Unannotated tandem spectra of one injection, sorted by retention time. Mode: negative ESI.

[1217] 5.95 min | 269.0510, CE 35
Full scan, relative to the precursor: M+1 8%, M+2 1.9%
#	m/z	интенсивность
1	88.985	999

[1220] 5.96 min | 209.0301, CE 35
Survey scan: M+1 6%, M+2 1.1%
#	m/z	интенсивность
1	85.027	397
2	129.019	15
3	133.140	15
4	147.020	55
5	191.008	999

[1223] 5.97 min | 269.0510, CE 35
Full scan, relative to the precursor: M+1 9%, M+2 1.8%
#	m/z	интенсивность
1	88.953	999

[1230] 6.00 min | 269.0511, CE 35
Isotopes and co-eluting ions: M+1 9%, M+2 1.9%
#	m/z	интенсивность
1	88.960	999

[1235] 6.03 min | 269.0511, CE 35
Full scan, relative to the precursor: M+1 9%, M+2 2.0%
#	m/z	интенсивность
1	88.958	999

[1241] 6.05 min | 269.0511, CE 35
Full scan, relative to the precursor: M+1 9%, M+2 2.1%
#	m/z	интенсивность
1	88.932	999

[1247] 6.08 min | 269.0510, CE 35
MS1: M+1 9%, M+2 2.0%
#	m/z	интенсивность
1	89.022	999

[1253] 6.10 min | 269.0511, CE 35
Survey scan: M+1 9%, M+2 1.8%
#	m/z	интенсивность
1	88.963	999

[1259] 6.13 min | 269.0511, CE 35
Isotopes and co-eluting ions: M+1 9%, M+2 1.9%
#	m/z	интенсивность
1	88.981	999

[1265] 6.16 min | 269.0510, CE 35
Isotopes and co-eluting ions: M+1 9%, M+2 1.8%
#	m/z	интенсивность
1	88.989	999

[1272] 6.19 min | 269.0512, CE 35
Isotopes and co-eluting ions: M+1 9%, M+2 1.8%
#	m/z	интенсивность
1	88.994	999
2	179.074	10

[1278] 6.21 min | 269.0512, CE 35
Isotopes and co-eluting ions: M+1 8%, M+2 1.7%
#	m/z	интенсивность
1	88.974	999
2	179.068	10

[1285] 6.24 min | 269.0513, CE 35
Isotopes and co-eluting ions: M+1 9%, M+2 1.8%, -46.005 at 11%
#	m/z	интенсивность
1	88.991	999
2	178.931	11

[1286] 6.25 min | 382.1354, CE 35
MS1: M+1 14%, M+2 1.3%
#	m/z	интенсивность
1	202.063	999

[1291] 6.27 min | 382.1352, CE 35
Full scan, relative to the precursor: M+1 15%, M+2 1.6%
#	m/z	интенсивность
1	202.097	999

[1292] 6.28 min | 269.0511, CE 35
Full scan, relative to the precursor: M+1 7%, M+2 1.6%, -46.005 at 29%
#	m/z	интенсивность
1	88.994	999

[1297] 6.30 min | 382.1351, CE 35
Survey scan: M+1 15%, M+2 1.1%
#	m/z	интенсивность
1	202.094	999

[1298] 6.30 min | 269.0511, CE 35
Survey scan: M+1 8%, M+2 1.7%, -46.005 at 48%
#	m/z	интенсивность
1	88.947	999
2	178.970	31

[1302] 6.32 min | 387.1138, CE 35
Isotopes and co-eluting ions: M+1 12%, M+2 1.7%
#	m/z	интенсивность
1	161.151	11
2	179.135	11
3	262.965	16
4	322.838	65
5	341.024	999

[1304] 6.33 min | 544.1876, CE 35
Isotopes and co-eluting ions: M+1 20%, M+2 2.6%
#	m/z	интенсивность
1	202.057	999

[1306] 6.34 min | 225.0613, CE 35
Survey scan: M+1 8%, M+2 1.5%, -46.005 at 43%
#	m/z	интенсивность
1	178.968	999

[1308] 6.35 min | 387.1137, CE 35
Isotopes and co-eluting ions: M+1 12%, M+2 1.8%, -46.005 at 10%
#	m/z	интенсивность
1	322.991	19
2	341.014	999

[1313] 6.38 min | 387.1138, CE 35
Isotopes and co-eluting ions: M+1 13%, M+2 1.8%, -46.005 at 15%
#	m/z	интенсивность
1	341.061	999

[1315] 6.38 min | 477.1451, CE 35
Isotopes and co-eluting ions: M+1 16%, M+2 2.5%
#	m/z	интенсивность
1	135.009	999
2	267.119	10

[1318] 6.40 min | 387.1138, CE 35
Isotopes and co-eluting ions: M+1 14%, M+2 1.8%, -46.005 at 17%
#	m/z	интенсивность
1	341.062	999

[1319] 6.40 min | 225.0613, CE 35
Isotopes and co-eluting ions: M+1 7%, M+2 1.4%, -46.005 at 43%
#	m/z	интенсивность
1	179.073	999

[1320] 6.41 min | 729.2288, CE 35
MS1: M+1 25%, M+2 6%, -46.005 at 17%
#	m/z	интенсивность
1	387.222	540
2	566.796	300
3	683.076	999

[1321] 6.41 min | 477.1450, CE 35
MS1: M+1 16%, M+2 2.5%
#	m/z	интенсивность
1	135.045	999

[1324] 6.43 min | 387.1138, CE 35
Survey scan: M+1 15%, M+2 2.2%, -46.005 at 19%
#	m/z	интенсивность
1	341.052	999

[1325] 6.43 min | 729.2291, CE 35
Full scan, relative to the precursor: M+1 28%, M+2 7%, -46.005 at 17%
#	m/z	интенсивность
1	280.482	999
2	566.527	768
3	683.344	609
4	707.940	539

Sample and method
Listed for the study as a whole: Jatropha curcas, blank sample
Acquired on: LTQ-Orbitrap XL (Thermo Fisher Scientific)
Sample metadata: organism: Jatropha curcas; isolate: KDRI2022_SE15_JC0002; dev stage: stage 2; tissue: fruit
Dataset: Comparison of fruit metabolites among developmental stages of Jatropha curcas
